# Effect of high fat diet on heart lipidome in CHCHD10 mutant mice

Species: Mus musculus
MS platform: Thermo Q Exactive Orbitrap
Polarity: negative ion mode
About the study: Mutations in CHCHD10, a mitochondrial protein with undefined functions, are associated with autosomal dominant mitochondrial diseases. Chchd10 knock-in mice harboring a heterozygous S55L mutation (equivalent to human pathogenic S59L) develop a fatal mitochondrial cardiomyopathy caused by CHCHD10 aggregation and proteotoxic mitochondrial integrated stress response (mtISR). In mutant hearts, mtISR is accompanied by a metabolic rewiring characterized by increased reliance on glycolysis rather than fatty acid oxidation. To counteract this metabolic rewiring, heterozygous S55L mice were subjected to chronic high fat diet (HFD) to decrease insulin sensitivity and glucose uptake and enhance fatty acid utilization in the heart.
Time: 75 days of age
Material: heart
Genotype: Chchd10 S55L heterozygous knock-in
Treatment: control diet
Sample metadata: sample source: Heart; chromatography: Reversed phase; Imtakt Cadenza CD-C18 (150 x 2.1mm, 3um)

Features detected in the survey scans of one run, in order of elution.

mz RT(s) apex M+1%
667.563 1334 6.7e4 -
984.691 1334 6.2e4 -
1515.931 1334 5.9e4 79
787.542 1334 5.5e4 -
966.719 1334 4.9e4 -
667.058 1334 4.4e4 -
734.592 1335 4.6e5 49
760.608 1335 4.0e5 -
1565.961 1335 3.2e5 68
1004.770 1335 1.2e5 70
870.705 1335 9.6e4 66
762.616 1335 6.3e4 -
1126.799 1335 5.7e4 -
299.919 1335 5.7e4 -
878.663 1335 5.5e4 -
796.480 1335 5.5e4 -
798.482 1335 4.6e4 -
887.724 1336 3.7e5 49
786.634 1336 1.0e5 40
1030.785 1336 9.8e4 42
748.403 1336 8.7e4 26
904.713 1336 7.7e4 58
254.065 1336 7.3e4 -
955.710 1337 6.2e4 47
248.922 1337 6.0e4 -
650.610 1337 5.7e4 51
377.273 1339 9.2e4 -
714.608 1339 5.1e4 -
1393.918 1340 1.6e5 78
410.162 1340 9.7e4 -
1569.977 1340 8.2e4 90
767.544 1341 8.8e4 -
1441.914 1341 7.2e4 74
980.770 1341 6.6e4 69
1419.935 1342 4.0e5 84
1552.909 1342 1.0e5 91
1061.780 1342 5.9e4 74
1541.950 1342 5.7e4 131
755.654 1342 5.0e4 -
1467.930 1343 5.3e5 94
1530.926 1343 1.1e5 81
1491.930 1343 1.0e5 108
738.663 1343 8.1e4 39
1536.924 1343 7.1e4 -
1006.784 1343 5.5e4 63
896.638 1343 4.6e4 -
1079.752 1343 4.4e4 94
828.650 1344 5.3e5 52
985.748 1344 1.5e5 72
723.626 1346 2.8e5 46
1585.936 1346 1.2e5 83
1533.926 1346 1.1e5 79
696.642 1346 8.9e4 -
793.657 1346 4.7e4 50
706.940 1346 4.4e4 54
685.611 1347 2.5e5 47
1496.769 1347 7.2e4 -
1195.814 1347 5.3e4 65
789.770 1347 4.9e4 -
232.931 1347 4.8e4 -
669.624 1348 3.3e5 21
1580.939 1348 1.8e5 85
747.480 1348 8.2e4 114
658.595 1348 6.1e4 61
1028.771 1348 5.3e4 -
702.618 1348 4.7e4 -
298.156 1348 4.7e4 -
712.649 1349 3.3e5 52
1433.951 1349 1.8e5 64
960.806 1349 1.8e5 64
326.188 1349 1.8e5 12
729.637 1349 1.7e5 42
974.822 1349 1.3e5 56
774.628 1349 8.0e4 40
821.699 1349 6.2e4 -
900.771 1349 5.4e4 -
1065.796 1349 4.8e4 -
1101.796 1349 4.6e4 74
748.607 1350 3.4e5 46
634.612 1350 3.0e5 53
1369.918 1350 2.0e5 70
946.791 1350 1.9e5 65
759.760 1350 1.3e5 51
794.598 1350 1.2e5 71
1568.966 1350 5.4e4 -
1578.915 1350 4.8e4 109
1087.796 1350 4.8e4 -
1493.945 1352 4.9e5 84
1443.930 1352 4.5e5 84
1056.801 1352 1.1e5 61
1417.918 1352 7.9e4 -
1556.935 1352 6.1e4 73
1063.794 1352 4.6e4 -
341.196 1352 4.3e4 -
710.472 1353 4.5e4 -
1127.809 1354 1.1e5 57
1537.928 1354 7.0e4 -
1426.968 1354 6.1e4 -
735.479 1354 5.7e4 61
664.625 1354 5.3e4 -
